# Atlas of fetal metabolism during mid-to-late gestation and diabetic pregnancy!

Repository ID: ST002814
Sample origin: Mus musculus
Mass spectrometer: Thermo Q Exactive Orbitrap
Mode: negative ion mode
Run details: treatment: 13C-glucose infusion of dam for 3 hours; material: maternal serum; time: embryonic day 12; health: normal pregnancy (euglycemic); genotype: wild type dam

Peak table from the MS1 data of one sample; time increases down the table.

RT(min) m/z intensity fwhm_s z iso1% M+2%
6.05 212.0219 3.1e4 25 - - -
6.05 869.7089 2.8e4 26 - - -
6.05 413.1343 2.7e4 22 - - -
6.05 870.0094 2.7e4 35 - - -
6.05 870.1102 2.6e4 16 - - -
6.05 285.0807 2.4e4 19 - - -
6.05 125.8985 2.3e4 56 - - -
6.05 243.0861 2.3e4 63 - - -
6.05 134.9595 1.9e4 51 - - -
6.05 140.9765 1.9e4 48 - - -
6.05 333.0106 1.8e4 13 - - -
6.05 304.0652 1.7e4 22 - - -
6.05 166.0599 1.6e4 19 - - -
6.05 218.0210 1.6e4 19 - - -
6.05 169.0856 1.6e4 48 - - -
6.05 308.0766 1.6e4 19 - - -
6.05 162.0391 1.4e4 22 - - -
6.05 145.0603 1.4e4 22 - - -
6.05 245.1020 1.3e4 38 - - -
6.05 113.0340 1.1e4 26 - - -
6.05 180.0387 1.0e4 13 - - -
6.10 151.0595 1.9e5 25 1 15 9
6.10 182.9559 9.4e4 73 - - -
6.10 966.3441 6.5e4 35 3 98 -
6.10 324.0710 6.3e4 28 1 36 -
6.10 354.0303 5.4e4 25 - - -
6.10 128.0085 5.0e4 32 - - -
6.10 182.9285 3.8e4 66 - - -
6.10 144.0649 3.6e4 35 - - -
6.10 967.1229 3.2e4 22 - - -
6.10 174.0758 2.4e4 44 - - -
6.10 184.9529 2.4e4 42 - - -
6.10 310.1285 2.3e4 38 - - -
6.10 967.2350 1.7e4 29 - - -
6.10 178.0532 1.4e4 13 - - -
6.10 386.1802 1.3e4 26 - - -
6.15 252.1077 1.1e5 22 1 9 -
6.15 277.0852 9.2e4 22 1 18 -
6.15 159.0759 6.5e4 22 - - -
6.15 114.0181 3.7e4 41 - - -
6.15 292.1502 3.0e4 16 - - -
6.15 220.0812 3.0e4 32 - - -
6.15 244.1178 2.9e4 38 - - -
6.15 184.9518 2.8e4 101 - - -
6.15 967.0119 2.6e4 29 - - -
6.15 966.1198 2.1e4 16 - - -
6.15 227.0913 1.9e4 48 - - -
6.15 363.1519 1.9e4 13 - - -
6.15 362.0761 1.9e4 16 - - -
6.21 229.0469 2.2e5 22 1 7 -
6.21 120.0650 7.1e4 22 - - -
6.21 341.1704 6.6e4 19 - - -
6.21 346.1603 6.4e4 26 - - -
6.21 184.9664 5.3e4 35 - - -
6.21 339.1906 3.8e4 16 - - -
6.21 230.1021 3.6e4 22 - - -
6.21 330.1291 3.5e4 22 - - -
6.21 255.0585 2.5e4 13 - - -
6.21 870.2100 2.2e4 29 - - -
6.21 137.9850 2.2e4 41 - - -
6.21 141.0653 1.9e4 26 - - -
6.21 209.0653 1.9e4 26 - - -
6.21 114.9564 1.7e4 57 - - -
6.21 160.9477 1.6e4 66 - - -
6.21 361.1730 1.5e4 13 - - -
6.21 270.0642 1.4e4 19 - - -
6.21 246.0971 1.4e4 13 - - -
6.21 169.0490 1.1e4 13 - - -
6.26 220.1177 2.4e5 22 1 9 -
6.26 164.0371 2.2e5 16 - - -
6.26 158.1170 1.4e5 22 1 10 -
6.26 99.0436 1.2e5 26 - - -
6.26 139.0417 1.1e5 45 - - -
6.26 132.0286 1.0e5 44 - - -
6.26 205.0703 6.3e4 29 - - -
6.26 327.1580 4.0e4 22 - - -
6.26 166.0210 3.5e4 76 - - -
6.26 966.2328 3.2e4 29 3 225 -
6.26 290.0869 2.7e4 22 - - -
6.26 184.8946 2.7e4 22 - - -
6.26 260.1129 2.6e4 22 - - -
6.26 203.1025 2.0e4 16 - - -
6.26 262.1286 1.8e4 16 - - -
6.26 290.0672 1.8e4 19 - - -
6.26 233.0654 1.4e4 32 - - -
6.26 166.0646 1.2e4 41 - - -
6.26 172.9913 1.1e4 16 - - -
6.31 342.1178 1.2e5 25 1 38 16
6.31 347.0569 6.6e4 19 - - -
6.31 141.0153 6.2e4 25 - - -
6.31 185.0052 4.8e4 22 - - -
6.31 201.1232 3.8e4 19 - - -
6.31 154.9457 3.7e4 54 - - -
6.31 338.0025 3.0e4 16 - - -
6.31 304.1002 2.8e4 22 - - -
6.31 224.9978 2.5e4 19 - - -
6.31 173.1166 2.2e4 22 - - -
6.31 160.0962 2.1e4 22 - - -
6.31 83.0123 1.9e4 26 - - -
6.31 139.0361 1.9e4 19 - - -
